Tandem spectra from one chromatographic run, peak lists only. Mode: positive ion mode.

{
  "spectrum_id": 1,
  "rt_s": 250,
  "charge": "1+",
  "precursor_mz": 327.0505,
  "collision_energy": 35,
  "masses": [83.0853,89.0594,98.9840,114.0658,133.0852],
  "heights": [11,23,20,999,12]
}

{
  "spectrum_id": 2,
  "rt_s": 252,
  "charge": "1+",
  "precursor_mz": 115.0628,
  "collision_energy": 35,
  "masses": [43.0289,44.0493,45.0463,45.0526,73.0747,79.9920,105.8988,106.0909,112.0953,115.0629],
  "heights": [82,999,154,792,17,17,20,23,17,96]
}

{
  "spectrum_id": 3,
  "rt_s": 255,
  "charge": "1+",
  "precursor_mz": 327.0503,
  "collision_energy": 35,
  "masses": [89.0594,98.9840,114.0658],
  "heights": [24,14,999]
}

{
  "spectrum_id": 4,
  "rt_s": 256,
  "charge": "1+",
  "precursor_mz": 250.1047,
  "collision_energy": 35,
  "masses": [44.0493,86.0710,114.0658],
  "heights": [154,10,999]
}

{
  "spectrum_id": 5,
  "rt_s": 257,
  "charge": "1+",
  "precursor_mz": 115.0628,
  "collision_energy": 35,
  "masses": [43.0289,44.0493,45.0463,45.0526,50.9014,57.0867,61.8885,115.0627],
  "heights": [83,999,127,724,19,22,17,82]
}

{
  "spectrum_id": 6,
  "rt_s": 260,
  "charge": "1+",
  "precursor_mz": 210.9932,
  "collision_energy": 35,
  "masses": [43.0177,55.0541,81.0694,89.9901,95.0853,102.0357,173.1068,193.1319,207.1235],
  "heights": [880,901,999,513,631,519,560,583,529]
}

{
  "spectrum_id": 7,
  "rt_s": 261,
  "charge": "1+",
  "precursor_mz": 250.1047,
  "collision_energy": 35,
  "masses": [44.0493,86.0710,114.0658],
  "heights": [146,12,999]
}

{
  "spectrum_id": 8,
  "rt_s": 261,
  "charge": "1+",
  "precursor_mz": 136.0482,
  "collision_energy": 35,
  "masses": [56.0993,56.6808,78.5415,79.6530,99.8489,101.4291],
  "heights": [857,919,897,920,910,999]
}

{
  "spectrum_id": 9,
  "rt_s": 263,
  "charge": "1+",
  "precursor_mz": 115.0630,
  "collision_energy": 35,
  "masses": [43.0289,44.0493,45.0463,45.0526,61.8912,115.0626],
  "heights": [74,999,125,581,24,56]
}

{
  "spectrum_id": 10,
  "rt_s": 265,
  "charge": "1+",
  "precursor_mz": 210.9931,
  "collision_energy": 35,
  "masses": [43.0177,54.9610,55.0539,57.0697,67.0540,69.0695,72.9841,81.0694,87.0435,89.9363,95.0852,182.9031],
  "heights": [396,299,999,301,614,328,343,451,301,325,859,368]
}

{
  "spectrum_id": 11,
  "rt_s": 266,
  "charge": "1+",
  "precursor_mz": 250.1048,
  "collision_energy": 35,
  "masses": [44.0493,86.0709,114.0658],
  "heights": [152,11,999]
}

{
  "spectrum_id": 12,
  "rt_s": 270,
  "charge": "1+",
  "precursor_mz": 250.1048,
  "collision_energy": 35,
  "masses": [44.0493,114.0658,143.9716,203.9928],
  "heights": [143,999,11,14]
}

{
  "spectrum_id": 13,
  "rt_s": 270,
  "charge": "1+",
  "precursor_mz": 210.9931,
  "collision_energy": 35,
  "masses": [41.0467,43.0177,55.0540,67.0539,69.0696,81.0696,95.0851,109.1007],
  "heights": [354,911,999,725,474,965,956,348]
}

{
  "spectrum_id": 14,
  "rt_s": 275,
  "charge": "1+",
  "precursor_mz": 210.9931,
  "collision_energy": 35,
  "masses": [43.0177,55.0540,57.0697,67.0539,81.0696,95.0852,151.1230],
  "heights": [542,578,614,999,970,775,406]
}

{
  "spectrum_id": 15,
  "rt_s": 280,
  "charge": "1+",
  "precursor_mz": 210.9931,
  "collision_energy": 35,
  "masses": [43.0177,52.9156,55.0540,57.0697,67.0539,69.0697,81.0696,83.0850,95.0853,99.0067,109.1007,143.0580,151.1226,165.1049,172.0415],
  "heights": [583,267,876,392,999,379,450,310,711,300,283,311,420,289,317]
}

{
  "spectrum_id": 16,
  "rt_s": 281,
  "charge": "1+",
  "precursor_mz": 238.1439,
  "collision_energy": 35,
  "masses": [44.0493,45.0333,62.0598,70.0649,72.0441,78.0038,84.0806,87.0436,91.0539,102.0909,105.8694,109.0644,110.0960,112.0753,121.0644,149.0957,160.0757,175.0987,220.1324,238.1429],
  "heights": [118,48,169,93,191,43,52,75,75,594,44,153,53,62,399,999,52,115,192,75]
}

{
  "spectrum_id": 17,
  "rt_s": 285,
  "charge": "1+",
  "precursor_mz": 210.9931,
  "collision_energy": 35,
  "masses": [43.0177,48.0773,55.0540,57.0698,67.0541,69.0697,81.0696,83.0447,95.0852,107.0852,118.9038,139.9851,193.1326],
  "heights": [536,355,999,406,512,430,762,338,840,403,349,356,356]
}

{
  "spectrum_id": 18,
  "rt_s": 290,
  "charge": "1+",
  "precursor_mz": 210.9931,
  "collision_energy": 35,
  "masses": [43.0177,51.0061,55.0541,67.0539,68.0761,69.0695,81.0445,81.0695,83.0853,93.0697,95.0599,95.0850,102.0721,136.9291,151.1225,181.1518,182.8316,192.9097],
  "heights": [851,410,744,600,358,716,415,885,452,549,347,999,365,371,542,405,354,388]
}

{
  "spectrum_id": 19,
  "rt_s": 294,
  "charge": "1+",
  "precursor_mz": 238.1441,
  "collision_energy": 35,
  "masses": [44.0493,45.0333,46.0381,60.0441,62.0598,70.0648,72.0441,84.0805,87.0437,91.0539,101.1165,102.0910,109.0645,110.0963,112.0756,121.0643,132.9579,136.0592,149.0957,175.0988,195.1528,220.1327,238.1430],
  "heights": [121,64,40,37,127,138,157,101,60,65,38,565,158,53,36,473,37,35,999,103,42,219,106]
}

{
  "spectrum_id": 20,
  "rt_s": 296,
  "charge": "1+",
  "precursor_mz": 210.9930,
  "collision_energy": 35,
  "masses": [43.0177,52.9141,55.0541,65.9607,67.0540,69.0697,81.0443,95.0852,112.9145,132.1242,154.1576],
  "heights": [784,473,526,453,664,746,625,999,483,532,496]
}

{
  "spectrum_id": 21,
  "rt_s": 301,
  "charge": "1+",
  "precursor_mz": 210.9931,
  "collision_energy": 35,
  "masses": [42.0143,42.9544,43.0177,55.0541,56.0492,59.0602,59.8886,67.0540,69.0697,80.0617,81.0444,81.0696,95.0601,95.0852,203.1993],
  "heights": [391,443,927,977,438,882,395,513,461,397,747,999,507,996,511]
}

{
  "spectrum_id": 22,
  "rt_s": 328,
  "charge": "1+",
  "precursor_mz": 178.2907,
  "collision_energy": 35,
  "masses": [58.0648,76.8730,91.0538,119.0489],
  "heights": [415,110,999,248]
}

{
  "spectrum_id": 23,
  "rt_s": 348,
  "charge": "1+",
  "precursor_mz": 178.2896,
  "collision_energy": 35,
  "masses": [59.0601,61.9090,91.0540,122.0129,145.1313],
  "heights": [999,295,500,295,326]
}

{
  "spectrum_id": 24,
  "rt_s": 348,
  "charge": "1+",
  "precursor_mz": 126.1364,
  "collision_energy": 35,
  "masses": [41.0384,51.0615,51.0752,62.0884,69.0332,81.0444],
  "heights": [839,291,265,909,999,816]
}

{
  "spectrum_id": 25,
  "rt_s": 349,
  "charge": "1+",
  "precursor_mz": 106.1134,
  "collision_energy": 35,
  "masses": [42.7722,42.8098,43.3830,60.0806,70.6912,81.3092,102.6692,103.4825,106.1106],
  "heights": [400,450,392,999,410,443,507,414,686]
}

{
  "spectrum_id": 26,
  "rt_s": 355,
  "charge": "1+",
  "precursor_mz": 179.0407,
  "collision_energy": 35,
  "masses": [45.0333,49.9038,69.8814,70.0971,73.0282],
  "heights": [820,651,636,813,999]
}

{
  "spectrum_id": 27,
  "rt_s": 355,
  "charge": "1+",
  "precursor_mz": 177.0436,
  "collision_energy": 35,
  "masses": [44.0494,45.0333,112.9847,134.0962,149.0960],
  "heights": [921,700,480,999,671]
}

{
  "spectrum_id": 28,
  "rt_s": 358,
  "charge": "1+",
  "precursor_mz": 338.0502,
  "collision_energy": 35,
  "masses": [62.9817,71.0368,88.0633,142.0790,202.2457,253.1024,280.8878],
  "heights": [705,999,942,697,708,908,658]
}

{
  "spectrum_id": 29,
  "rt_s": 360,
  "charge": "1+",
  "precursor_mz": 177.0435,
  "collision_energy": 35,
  "masses": [72.9013,84.0506,159.8724,168.1495],
  "heights": [999,801,850,772]
}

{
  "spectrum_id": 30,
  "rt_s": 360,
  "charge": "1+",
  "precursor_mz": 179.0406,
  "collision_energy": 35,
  "masses": [45.0333,56.0660,57.0550,64.9630,68.0077,74.9618,83.0622,128.0126],
  "heights": [999,944,842,879,834,953,911,890]
}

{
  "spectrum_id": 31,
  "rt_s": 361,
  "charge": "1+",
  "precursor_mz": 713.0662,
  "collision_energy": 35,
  "masses": [71.0367,88.0633,105.0895,141.0663,177.0431,179.0401,181.0371,230.0458,232.0435,283.0492,285.0464,287.0436,289.0408,336.0525,338.0495,339.0485,340.0464,341.0455,342.0433],
  "heights": [19,20,10,10,895,999,216,10,20,137,382,225,26,105,302,35,256,11,51]
}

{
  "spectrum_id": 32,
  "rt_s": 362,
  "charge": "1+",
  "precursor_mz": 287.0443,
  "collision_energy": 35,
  "masses": [48.0290,48.0739,55.0071,76.9684,271.0542],
  "heights": [843,913,980,906,999]
}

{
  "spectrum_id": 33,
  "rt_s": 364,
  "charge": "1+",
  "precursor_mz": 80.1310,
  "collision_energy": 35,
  "masses": [44.0462,48.0267,60.0743,62.0884],
  "heights": [248,232,490,999]
}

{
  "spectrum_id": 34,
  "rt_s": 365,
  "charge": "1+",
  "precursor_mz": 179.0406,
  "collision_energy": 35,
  "masses": [44.0596,45.0334,45.7274,50.3257,50.7257,56.3395,59.5246,63.5307,73.0281,76.5929,81.5808,115.2309],
  "heights": [766,874,611,694,999,793,650,609,823,762,681,706]
}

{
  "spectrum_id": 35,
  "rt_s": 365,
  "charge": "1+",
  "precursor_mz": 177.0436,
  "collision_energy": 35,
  "masses": [41.2585,47.9305,50.3053,50.7258,53.1367,53.8888,58.2062,58.6805,91.0538,140.9283,165.2938],
  "heights": [472,527,494,733,577,467,512,543,999,624,539]
}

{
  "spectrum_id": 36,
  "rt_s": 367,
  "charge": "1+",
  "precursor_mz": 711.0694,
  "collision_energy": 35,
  "masses": [71.0367,73.0339,88.0632,103.0137,105.0897,172.1327,175.0646,177.0431,179.0401,181.0373,194.0697,205.1727,230.0462,232.0430,265.1183,283.0493,285.0464,287.0436,336.0525,337.0510,338.0495,340.0459,385.4450,389.0557,391.0521],
  "heights": [144,24,95,14,18,33,14,999,697,65,17,14,32,51,35,518,778,177,145,31,264,103,16,16,25]
}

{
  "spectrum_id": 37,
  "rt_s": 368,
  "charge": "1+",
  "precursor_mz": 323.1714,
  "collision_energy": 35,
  "masses": [59.0601,178.2851],
  "heights": [999,16]
}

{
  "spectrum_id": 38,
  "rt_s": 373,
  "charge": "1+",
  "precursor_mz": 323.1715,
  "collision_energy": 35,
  "masses": [59.0601,178.2851],
  "heights": [999,29]
}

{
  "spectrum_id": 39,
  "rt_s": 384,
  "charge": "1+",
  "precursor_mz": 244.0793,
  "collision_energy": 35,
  "masses": [55.0540,60.0929,65.0543,83.0852,85.0282,115.9777,126.0343,178.8890,241.0254,244.0789],
  "heights": [999,625,495,610,633,471,514,600,515,955]
}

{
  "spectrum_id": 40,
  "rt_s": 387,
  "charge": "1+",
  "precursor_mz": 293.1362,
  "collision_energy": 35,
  "masses": [50.0471,52.9873,53.9368,55.0399,86.9365,94.9159,123.0314,174.0124,182.9525,293.1354],
  "heights": [107,102,123,137,107,109,108,98,103,999]
}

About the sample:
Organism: Homo sapiens
Instrument: Thermo Orbitrap Fusion Lumos Tribrid
Treatment: CD19 CAR T cell therapy
Method: HILIC positive
Clinical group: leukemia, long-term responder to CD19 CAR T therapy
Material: bone marrow serum
Time: day 28 after CAR T infusion
Sample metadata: outcome: Long-term responders
Dataset: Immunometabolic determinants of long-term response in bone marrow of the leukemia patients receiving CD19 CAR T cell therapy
